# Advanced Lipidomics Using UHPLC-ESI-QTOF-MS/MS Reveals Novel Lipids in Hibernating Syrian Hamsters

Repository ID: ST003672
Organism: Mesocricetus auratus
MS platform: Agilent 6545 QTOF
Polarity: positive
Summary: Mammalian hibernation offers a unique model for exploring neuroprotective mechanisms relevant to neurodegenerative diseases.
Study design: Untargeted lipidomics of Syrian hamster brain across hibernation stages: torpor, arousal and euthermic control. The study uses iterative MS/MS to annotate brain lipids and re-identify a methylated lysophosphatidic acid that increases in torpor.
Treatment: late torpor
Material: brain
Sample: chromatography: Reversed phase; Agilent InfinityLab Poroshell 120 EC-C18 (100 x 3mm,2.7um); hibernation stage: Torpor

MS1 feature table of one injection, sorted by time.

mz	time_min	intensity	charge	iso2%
358.207	18.02	4.5e2	-	-
206.909	18.03	1.6e3	-	-
248.897	18.03	1.5e3	-	-
164.958	18.03	1.3e3	-	-
306.853	18.03	1.3e3	-	-
395.411	18.03	1.0e3	-	-
246.924	18.03	9.8e2	-	-
129.139	18.03	8.7e2	-	-
166.957	18.03	8.5e2	-	-
142.939	18.03	5.6e2	-	-
215.223	18.05	1.7e3	-	-
149.931	18.05	1.2e3	-	-
147.931	18.05	1.0e3	-	-
158.166	18.05	9.4e2	-	-
146.165	18.05	9.0e2	-	-
290.885	18.05	7.3e2	-	-
414.877	18.05	5.2e2	-	-
332.875	18.05	5.1e2	-	-
217.201	18.05	4.8e2	-	-
203.223	18.07	1.2e3	-	-
160.181	18.07	4.9e2	-	-
227.222	18.10	1.4e3	-	-
184.073	18.13	1.6e3	-	-
115.089	18.15	5.5e2	-	-
243.171	18.17	5.2e2	-	-
157.108	18.23	3.4e3	-	-
157.975	18.23	1.5e3	-	-
132.077	18.23	4.4e2	-	-
141.114	18.25	7.3e2	-	-
272.945	18.27	5.5e2	-	-
155.974	18.35	1.5e3	-	-
252.159	18.35	7.4e2	-	-
114.948	18.35	5.2e2	-	-
234.185	18.43	4.5e2	-	-
130.050	18.43	4.4e2	-	-
253.128	18.45	4.5e2	-	-
389.257	18.48	4.6e2	-	-
142.948	18.50	5.0e2	-	-
376.916	18.53	4.4e2	-	-
215.176	18.55	5.3e2	-	-
283.018	18.57	4.6e2	-	-
301.222	18.60	7.8e2	-	-
116.071	18.60	5.7e2	-	-
192.122	18.60	5.3e2	-	-
288.923	18.63	5.4e2	-	-
341.290	18.75	5.8e2	-	-
188.165	18.75	4.6e2	-	-
